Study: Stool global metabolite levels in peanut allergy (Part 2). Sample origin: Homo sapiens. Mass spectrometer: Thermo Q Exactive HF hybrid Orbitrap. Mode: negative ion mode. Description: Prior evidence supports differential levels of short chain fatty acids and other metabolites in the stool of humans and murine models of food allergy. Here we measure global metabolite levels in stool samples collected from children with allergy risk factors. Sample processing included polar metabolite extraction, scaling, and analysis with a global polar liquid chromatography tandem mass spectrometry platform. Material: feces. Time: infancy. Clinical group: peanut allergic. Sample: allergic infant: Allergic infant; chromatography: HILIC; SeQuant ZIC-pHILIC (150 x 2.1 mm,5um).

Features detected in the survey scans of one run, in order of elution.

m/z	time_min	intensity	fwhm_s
77.829	7.77	4.8e4	26
174.040	7.77	4.4e4	19
212.017	7.79	3.4e5	15
215.056	7.79	3.4e5	10
127.691	7.79	3.3e5	10
128.379	7.79	3.1e5	8
292.104	7.79	3.0e5	39
196.072	7.79	2.6e5	7
197.067	7.79	2.5e5	25
322.114	7.79	1.9e5	8
157.123	7.79	1.8e5	34
220.082	7.79	1.6e5	18
129.064	7.79	1.6e5	12
327.095	7.79	1.5e5	11
147.065	7.79	1.4e5	13
185.063	7.79	1.3e5	5
173.081	7.79	1.2e5	12
159.067	7.79	1.1e5	10
238.071	7.79	1.1e5	7
177.076	7.79	1.0e5	8
290.076	7.79	9.7e4	10
299.125	7.79	4.3e4	16
77.950	7.79	4.3e4	15
163.022	7.82	2.6e5	17
443.215	7.82	2.5e5	18
139.021	7.82	1.9e5	13
139.080	7.82	1.9e5	8
135.065	7.82	1.7e5	10
145.014	7.82	1.3e5	5
235.082	7.82	1.3e5	16
278.125	7.82	1.3e5	7
373.136	7.82	1.1e5	10
117.018	7.82	9.3e4	10
339.072	7.82	4.6e4	8
201.124	7.82	4.4e4	12
131.070	7.85	1.6e5	17
95.060	7.85	1.4e5	8
183.029	7.85	1.2e5	7
233.066	7.85	1.2e5	36
230.067	7.85	1.2e5	8
98.024	7.85	8.7e4	10
283.094	7.85	8.1e4	10
107.884	7.85	8.0e4	18
280.086	7.85	7.5e4	12
127.718	7.85	7.1e4	12
274.057	7.85	6.4e4	7
85.028	7.85	4.6e4	36
353.088	7.85	4.4e4	26
201.113	7.88	2.4e5	23
139.080	7.88	1.8e5	12
297.109	7.88	1.7e5	18
159.066	7.88	1.7e5	21
121.029	7.88	1.6e5	18
128.087	7.88	1.1e5	8
193.017	7.88	1.0e5	7
231.123	7.88	9.8e4	10
121.040	7.88	8.7e4	8
394.135	7.88	7.6e4	17
290.088	7.91	3.1e5	25
175.024	7.91	2.7e5	15
145.050	7.91	2.1e5	10
184.097	7.91	1.4e5	20
100.052	7.91	1.1e5	16
171.138	7.91	1.0e5	39
303.119	7.91	9.1e4	10
260.077	7.91	6.4e4	12
123.901	7.91	5.8e4	42
224.041	7.91	5.7e4	18
234.044	7.91	5.7e4	10
370.114	7.94	2.4e5	12
251.112	7.94	2.2e5	18
202.072	7.94	2.0e5	19
308.081	7.94	1.6e5	18
185.056	7.94	1.4e5	16
334.119	7.94	1.1e5	12
164.528	7.94	1.1e5	15
325.114	7.94	8.9e4	11
323.099	7.94	8.9e4	14
96.969	7.94	8.9e4	26
309.083	7.94	5.7e4	13
503.232	7.94	5.4e4	15
221.103	7.94	5.3e4	12
125.899	7.94	4.7e4	10
252.084	7.96	8.5e4	13
132.092	7.96	7.8e4	10
328.133	7.96	6.1e4	11
187.061	7.99	1.8e5	11
143.107	7.99	1.6e5	46
221.066	7.99	1.6e5	21
130.051	7.99	1.3e5	10
165.041	7.99	1.1e5	16
300.095	7.99	1.1e5	16
349.125	7.99	8.4e4	18
136.040	7.99	7.7e4	11
162.567	7.99	5.7e4	11
181.071	7.99	5.0e4	9
244.050	7.99	5.0e4	10
92.021	7.99	4.6e4	20
173.064	7.99	4.5e4	6
126.019	8.02	2.5e5	8
269.067	8.02	1.4e5	15
156.066	8.02	8.9e4	9
231.124	8.02	7.5e4	6
200.100	8.02	6.5e4	14
333.100	8.02	5.9e4	13
130.102	8.02	5.8e4	16
234.098	8.02	5.5e4	10
128.071	8.02	5.2e4	5
250.068	8.02	5.1e4	11
173.092	8.02	4.4e4	8
131.034	8.04	1.6e5	19
337.131	8.04	1.4e5	13
283.078	8.04	1.4e5	19
234.048	8.04	1.1e5	14
133.050	8.04	9.1e4	17
384.151	8.04	8.9e4	16
308.099	8.04	8.8e4	8
182.049	8.04	8.0e4	8
205.071	8.04	7.0e4	9
176.038	8.04	6.4e4	9
335.121	8.04	5.8e4	10
114.055	8.04	4.9e4	16
91.039	8.04	4.5e4	14
144.078	8.07	2.1e5	16
249.061	8.07	1.3e5	18
115.076	8.07	1.0e5	26
87.008	8.07	9.4e4	11
251.614	8.07	6.5e4	16
143.034	8.07	5.8e4	8
232.082	8.07	5.4e4	19
141.055	8.07	5.3e4	11
114.935	8.07	5.2e4	36
132.093	8.07	5.2e4	11
99.546	8.07	4.9e4	5
123.901	8.07	4.8e4	9
336.135	8.07	4.6e4	8
289.165	8.10	3.0e5	14
131.539	8.10	1.5e5	11
294.098	8.10	1.4e5	21
71.013	8.10	1.2e5	21
128.046	8.10	1.0e5	11
203.056	8.10	1.0e5	29
310.093	8.10	9.7e4	12
231.051	8.10	9.1e4	16
157.061	8.10	7.8e4	13
115.039	8.10	6.9e4	11
98.024	8.10	6.1e4	39
127.039	8.10	5.8e4	14
258.098	8.10	5.8e4	9
229.108	8.10	5.5e4	8
193.034	8.10	5.5e4	11
150.055	8.10	4.3e4	9
202.018	8.12	1.4e5	11
137.060	8.12	1.2e5	8
196.061	8.12	1.2e5	17
117.055	8.12	9.5e4	16
218.103	8.12	9.2e4	14
345.119	8.12	8.4e4	14
247.108	8.12	7.3e4	16
146.545	8.12	6.7e4	16
207.051	8.12	6.2e4	14
158.045	8.12	6.1e4	21
147.048	8.12	6.0e4	11
142.050	8.12	5.5e4	16
332.099	8.12	5.4e4	6
256.082	8.12	5.1e4	11
261.062	8.12	5.0e4	9
107.884	8.12	4.9e4	19
100.039	8.12	4.6e4	9
181.093	8.15	3.1e5	8
144.975	8.15	2.6e5	31
211.072	8.15	1.6e5	13
119.010	8.15	9.3e4	9
126.904	8.15	8.5e4	11
203.032	8.15	7.5e4	9
165.055	8.15	5.3e4	8
353.110	8.15	4.5e4	8
149.046	8.17	3.5e5	8
181.006	8.17	3.4e5	16
193.017	8.17	2.4e5	14
297.084	8.17	2.3e5	16
297.051	8.17	2.1e5	9
138.019	8.17	1.9e5	11
291.089	8.17	1.7e5	11
266.089	8.17	1.4e5	18
136.048	8.17	1.2e5	8
334.104	8.17	1.2e5	14
244.028	8.17	1.0e5	8
293.088	8.17	9.4e4	27
116.071	8.17	9.2e4	25
176.002	8.17	7.5e4	13
191.038	8.17	6.9e4	6
244.046	8.17	6.0e4	6
199.072	8.17	5.9e4	12
363.109	8.17	5.8e4	8
154.057	8.20	3.2e5	17
173.056	8.20	1.3e5	10
131.071	8.20	1.3e5	28
126.904	8.20	1.2e5	11
309.079	8.20	1.2e5	11
246.066	8.20	8.5e4	10
356.102	8.20	8.4e4	11
160.080	8.20	8.4e4	11
147.066	8.20	8.0e4	15
129.038	8.20	7.8e4	10
289.060	8.20	7.8e4	6
89.008	8.20	7.4e4	48
327.120	8.20	7.0e4	13
143.034	8.20	5.8e4	21
125.035	8.20	5.6e4	11
218.066	8.20	5.5e4	17
301.093	8.20	5.2e4	9
418.102	8.20	5.2e4	11
338.111	8.20	4.9e4	13
113.024	8.20	4.9e4	14
180.473	8.20	4.8e4	8
326.088	8.20	4.6e4	19
212.092	8.20	4.5e4	8
77.939	8.20	4.4e4	11
232.072	8.22	3.0e5	15
247.063	8.22	2.8e5	11
307.049	8.22	2.7e5	11
189.088	8.22	2.6e5	7
188.994	8.22	2.1e5	19
148.076	8.22	2.0e5	7
114.547	8.22	1.2e5	13
392.089	8.22	1.1e5	15
125.990	8.22	9.3e4	13
115.076	8.22	9.0e4	32
203.136	8.22	8.7e4	7
423.083	8.22	7.0e4	10
107.049	8.22	6.9e4	16
95.979	8.22	6.4e4	25
293.105	8.22	5.9e4	16
137.035	8.22	5.7e4	16
146.973	8.22	5.2e4	14
103.039	8.25	1.2e5	14
137.060	8.25	1.2e5	11
92.021	8.25	6.8e4	13
99.008	8.25	6.7e4	22
316.071	8.25	6.6e4	8
96.969	8.25	6.5e4	17
449.097	8.25	5.6e4	12
79.956	8.25	5.6e4	14
103.998	8.25	5.4e4	13
178.043	8.25	4.5e4	10
77.941	8.25	4.4e4	11
129.553	8.28	2.2e5	17
148.010	8.28	2.1e5	13
317.068	8.28	2.1e5	13
119.057	8.28	1.9e5	10
148.075	8.28	1.8e5	16
143.107	8.28	1.5e5	54
271.060	8.28	1.1e5	11
272.972	8.28	1.0e5	11
80.011	8.28	8.4e4	16
377.075	8.28	8.0e4	11
197.045	8.28	6.6e4	24
293.088	8.28	6.2e4	17
413.124	8.28	6.2e4	10
226.039	8.28	6.2e4	11
387.074	8.28	6.1e4	7
188.082	8.28	6.0e4	17
207.087	8.28	5.8e4	18
407.173	8.28	5.7e4	10
106.980	8.28	5.3e4	10
268.082	8.28	4.6e4	21
267.109	8.28	4.5e4	11
225.064	8.31	2.4e5	17
379.088	8.31	2.0e5	13
137.104	8.31	1.3e5	9
386.112	8.31	1.3e5	11
431.086	8.31	6.8e4	16
204.079	8.31	6.7e4	14
367.088	8.31	6.6e4	8
129.055	8.31	6.4e4	24
79.956	8.31	5.9e4	10
167.034	8.31	5.6e4	10
116.050	8.31	5.6e4	11
287.125	8.31	5.1e4	17
253.130	8.31	5.1e4	10
129.091	8.31	4.9e4	19
130.054	8.31	4.7e4	11
189.086	8.34	3.3e5	16
121.029	8.34	1.6e5	11
389.156	8.34	1.3e5	22
203.134	8.34	1.1e5	11
99.044	8.34	1.1e5	18
174.016	8.34	1.0e5	16
89.038	8.34	8.3e4	11
275.088	8.34	8.0e4	14
167.035	8.34	7.7e4	11
219.051	8.34	7.2e4	22
433.102	8.34	7.0e4	16
150.048	8.34	6.6e4	6
99.007	8.34	6.2e4	27
275.077	8.34	6.2e4	21
218.111	8.34	6.0e4	12
94.029	8.34	6.0e4	28
117.018	8.34	5.9e4	27
178.044	8.34	5.4e4	11
127.039	8.34	4.6e4	30
194.057	8.34	4.4e4	8
293.114	8.36	2.9e5	16
182.045	8.36	1.4e5	16
176.056	8.36	1.3e5	25
114.547	8.36	7.3e4	9
125.035	8.36	5.0e4	37
289.093	8.36	4.9e4	21
94.996	8.36	4.9e4	33
136.048	8.36	4.8e4	9
190.080	8.36	4.6e4	11
287.077	8.39	3.5e5	19
345.093	8.39	1.2e5	11
117.055	8.39	8.4e4	14
185.022	8.39	7.8e4	12
245.139	8.39	6.0e4	13
218.041	8.39	5.8e4	13
144.030	8.39	4.5e4	11
189.088	8.41	2.2e5	16
155.011	8.41	1.9e5	12
311.099	8.41	1.4e5	11
147.066	8.41	1.3e5	20
125.994	8.41	1.2e5	4
103.039	8.41	1.1e5	17
174.077	8.41	1.0e5	19
108.050	8.41	7.5e4	12
201.124	8.41	6.7e4	14
142.050	8.41	6.6e4	11
214.072	8.41	6.4e4	16
143.045	8.41	6.0e4	9
235.072	8.41	5.0e4	16
109.040	8.43	8.9e4	12
410.131	8.43	4.9e4	11
175.024	8.43	4.8e4	16
304.104	8.43	4.5e4	18
260.077	8.46	1.9e5	15
244.094	8.46	1.8e5	17
143.040	8.46	1.3e5	14
219.080	8.46	1.0e5	14
108.049	8.46	9.1e4	17
257.066	8.46	8.9e4	15
131.070	8.46	8.1e4	22
130.060	8.46	7.8e4	17
177.028	8.46	7.6e4	11
156.043	8.46	6.6e4	11
120.038	8.46	4.4e4	8
396.151	8.49	2.2e5	20
171.066	8.49	1.7e5	14
157.123	8.49	1.5e5	24
292.104	8.49	1.1e5	13
143.046	8.49	7.2e4	9
203.067	8.49	6.5e4	16
109.039	8.49	6.0e4	17
245.078	8.49	5.2e4	14
286.093	8.49	4.7e4	14
209.012	8.49	4.7e4	20
343.115	8.49	4.5e4	19
217.028	8.51	1.4e5	13
305.099	8.51	9.7e4	17
96.969	8.51	7.3e4	25
89.039	8.51	7.1e4	11
199.061	8.51	5.8e4	17
307.079	8.51	4.7e4	8
142.050	8.54	1.4e5	11
137.060	8.54	1.2e5	8
121.029	8.54	1.1e5	12
266.070	8.54	7.9e4	14
300.349	8.54	7.8e4	8
102.055	8.54	7.2e4	15
112.040	8.54	4.7e4	5
368.119	8.57	3.2e5	14
400.146	8.57	2.4e5	15
166.054	8.57	2.3e5	130
367.136	8.57	1.3e5	12
85.028	8.57	1.2e5	4
150.991	8.57	7.4e4	20
314.066	8.57	7.2e4	14
72.992	8.57	6.8e4	12
300.120	8.57	6.4e4	28
157.025	8.57	5.4e4	12
140.035	8.57	4.6e4	15
256.082	8.57	4.5e4	26
137.104	8.57	4.5e4	4
143.034	8.57	4.4e4	18
108.045	8.59	1.3e5	12
90.970	8.59	1.3e5	37
146.997	8.59	9.0e4	17
159.077	8.59	6.1e4	7
372.116	8.59	6.0e4	13
203.092	8.62	1.8e5	13
202.072	8.62	8.1e4	10
299.063	8.62	5.9e4	14
295.067	8.62	4.5e4	9
137.060	8.64	1.6e5	9
142.050	8.64	1.2e5	10
88.039	8.64	9.5e4	31
336.105	8.64	8.3e4	10
302.106	8.64	6.8e4	16
337.095	8.64	6.6e4	13
